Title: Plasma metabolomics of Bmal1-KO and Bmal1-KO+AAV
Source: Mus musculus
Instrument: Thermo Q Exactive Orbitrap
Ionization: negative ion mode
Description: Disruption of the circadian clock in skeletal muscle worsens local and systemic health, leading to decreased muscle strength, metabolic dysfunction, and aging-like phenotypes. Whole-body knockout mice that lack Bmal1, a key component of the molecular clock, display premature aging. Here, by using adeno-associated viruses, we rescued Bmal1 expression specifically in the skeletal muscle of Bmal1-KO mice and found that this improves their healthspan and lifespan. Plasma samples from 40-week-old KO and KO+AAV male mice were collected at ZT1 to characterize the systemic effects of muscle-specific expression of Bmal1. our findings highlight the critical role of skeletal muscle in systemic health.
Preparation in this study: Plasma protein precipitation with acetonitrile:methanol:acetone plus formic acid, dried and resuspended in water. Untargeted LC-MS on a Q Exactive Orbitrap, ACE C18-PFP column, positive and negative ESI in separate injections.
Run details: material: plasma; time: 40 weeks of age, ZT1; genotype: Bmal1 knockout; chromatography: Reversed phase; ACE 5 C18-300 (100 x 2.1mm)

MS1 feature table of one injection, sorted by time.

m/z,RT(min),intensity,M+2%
491.726,0.76,3.8e5,-
417.794,0.76,3.5e5,-
332.946,0.76,3.4e5,-
473.755,0.76,3.1e5,-
259.984,0.76,1.6e5,-
505.703,0.76,1.6e5,-
487.733,0.76,1.3e5,-
304.071,0.76,6.3e5,-
156.877,0.76,6.2e5,-
320.935,0.76,4.5e5,-
257.895,0.76,4.5e5,-
330.950,0.76,3.8e5,-
196.054,0.76,3.5e5,-
415.797,0.76,3.5e5,-
389.787,0.76,3.2e5,-
233.023,0.76,2.8e5,-
127.051,0.76,1.5e5,-
231.027,0.77,7.3e5,-
186.829,0.77,5.7e5,-
249.019,0.77,5.5e5,-
313.857,0.77,5.4e5,-
211.001,0.77,4.2e5,-
111.008,0.77,2.0e5,-
79.956,0.77,1.9e5,-
346.923,0.77,7.4e5,-
281.004,0.77,5.7e5,-
216.692,0.77,5.1e5,-
209.030,0.77,5.4e5,-
199.936,0.77,5.3e5,-
99.008,0.77,4.2e5,-
318.938,0.77,4.1e5,-
219.044,0.77,3.9e5,-
350.918,0.77,3.9e5,-
336.909,0.77,2.0e5,-
447.746,0.77,1.9e5,-
157.014,0.77,1.7e5,-
229.012,0.77,6.7e5,-
288.965,0.77,6.4e5,-
96.969,0.77,6.0e5,-
243.025,0.77,5.1e5,-
126.987,0.77,5.0e5,-
103.003,0.77,5.0e5,-
173.009,0.77,4.4e5,-
141.019,0.77,3.5e5,-
157.008,0.77,3.5e5,-
189.004,0.77,3.4e5,-
105.019,0.77,1.6e5,-
378.894,0.77,1.5e5,-
154.928,0.78,8.4e5,-
277.033,0.78,7.2e5,-
290.962,0.78,6.5e5,-
199.019,0.78,5.4e5,-
189.989,0.78,3.1e5,-
156.925,0.78,2.0e5,-
216.701,0.78,5.7e5,-
214.764,0.78,4.1e5,-
233.042,0.78,3.8e5,-
432.640,0.78,2.1e5,-
474.624,0.79,6.2e5,-
133.014,0.79,3.4e5,-
547.167,0.79,2.7e5,-
362.898,0.79,1.8e5,-
369.110,0.79,6.9e5,-
245.042,0.79,5.7e5,-
259.039,0.79,5.5e5,-
592.538,0.79,5.4e5,-
205.052,0.79,5.4e5,-
187.038,0.79,4.2e5,-
210.954,0.79,4.1e5,-
217.360,0.79,3.7e5,-
253.009,0.79,2.7e5,-
314.725,0.79,1.8e5,-
221.950,0.79,1.7e5,-
608.512,0.79,3.6e5,-
606.515,0.79,2.9e5,-
425.064,0.79,1.6e5,-
333.059,0.79,1.6e5,-
140.872,0.79,1.4e5,-
650.497,0.79,1.2e5,-
422.657,0.79,1.0e5,-
576.564,0.80,5.3e5,-
536.577,0.80,3.5e5,-
610.509,0.80,3.0e5,-
596.532,0.80,2.8e5,-
500.634,0.80,2.7e5,-
330.949,0.80,2.7e5,-
403.081,0.80,1.5e5,-
182.950,0.80,7.8e5,-
350.031,0.80,7.1e5,-
323.078,0.80,5.5e5,-
518.606,0.80,5.2e5,-
407.989,0.80,4.0e5,-
388.712,0.80,3.8e5,-
532.582,0.80,3.5e5,-
184.947,0.80,3.2e5,-
146.046,0.80,8.0e5,-
522.599,0.80,2.8e5,-
560.590,0.80,2.5e5,-
279.053,0.80,2.2e5,-
538.573,0.80,2.1e5,-
131.035,0.81,7.1e5,-
352.028,0.81,4.3e5,-
271.067,0.81,2.2e5,-
423.963,0.81,2.2e5,-
425.960,0.81,2.2e5,-
125.995,0.81,1.9e5,-
141.019,0.81,1.3e5,-
175.072,0.81,7.9e5,-
204.070,0.81,6.7e5,-
259.051,0.81,4.9e5,-
409.986,0.81,4.2e5,-
130.952,0.81,3.4e5,-
580.558,0.81,3.0e5,-
465.948,0.81,2.8e5,-
467.945,0.81,2.8e5,-
481.921,0.81,2.0e5,-
840.346,0.81,1.9e5,-
724.430,0.81,1.6e5,-
94.980,0.81,1.0e5,-
197.055,0.81,9.7e4,-
274.988,0.81,2.1e5,-
483.918,0.81,2.1e5,-
842.344,0.81,1.8e5,-
157.062,0.81,1.8e5,-
464.641,0.81,1.8e5,-
472.627,0.81,1.7e5,-
858.316,0.81,1.7e5,-
332.750,0.81,1.5e5,-
634.524,0.81,1.5e5,-
258.056,0.81,5.5e5,-
279.089,0.81,4.5e5,-
197.943,0.81,4.2e5,-
302.101,0.81,3.5e5,-
253.056,0.81,3.0e5,-
214.710,0.81,2.5e5,-
162.049,0.81,2.2e5,-
233.030,0.81,2.1e5,-
541.878,0.81,2.0e5,-
652.493,0.81,1.8e5,-
826.370,0.81,1.7e5,-
612.507,0.81,1.7e5,-
562.587,0.81,1.6e5,-
278.093,0.81,1.6e5,-
411.983,0.81,1.5e5,-
121.944,0.82,5.9e5,-
234.044,0.82,4.4e5,-
146.966,0.82,3.8e5,-
141.980,0.82,2.9e5,-
340.966,0.82,1.8e5,-
708.457,0.82,1.6e5,-
494.592,0.82,1.6e5,-
712.451,0.82,1.4e5,-
548.556,0.82,1.4e5,-
178.044,0.82,1.3e5,-
448.667,0.82,1.3e5,-
344.101,0.82,9.3e4,-
164.038,0.82,5.3e5,-
290.005,0.82,4.8e5,-
315.093,0.82,3.1e5,-
305.980,0.82,2.4e5,-
148.943,0.82,2.1e5,-
220.007,0.82,1.9e5,-
178.886,0.82,1.5e5,-
828.366,0.82,1.5e5,-
275.054,0.82,1.5e5,-
177.905,0.82,1.4e5,-
176.889,0.82,1.4e5,-
322.083,0.82,1.3e5,-
558.594,0.82,1.2e5,-
192.988,0.82,6.5e5,-
283.007,0.82,3.5e5,-
248.021,0.82,2.5e5,-
194.985,0.82,2.5e5,-
365.935,0.82,2.3e5,-
263.023,0.82,2.2e5,-
269.017,0.82,1.7e5,-
504.629,0.82,1.6e5,-
407.919,0.82,1.6e5,-
405.922,0.82,1.3e5,-
243.054,0.82,1.3e5,-
351.958,0.82,1.2e5,-
171.006,0.82,1.1e5,-
367.932,0.82,1.1e5,-
255.013,0.82,1.0e5,-
479.856,0.82,1.0e5,-
272.054,0.83,3.6e5,-
347.964,0.83,3.5e5,-
212.062,0.83,3.4e5,-
349.961,0.83,2.7e5,-
363.938,0.83,1.9e5,-
242.015,0.83,1.9e5,-
423.894,0.83,1.6e5,-
224.004,0.83,1.6e5,-
481.852,0.83,1.3e5,-
247.041,0.83,1.2e5,-
238.018,0.83,1.0e5,-
354.151,0.83,9.7e4,-
99.008,0.83,8.8e5,-
710.452,0.83,1.5e5,-
379.082,0.83,1.5e5,-
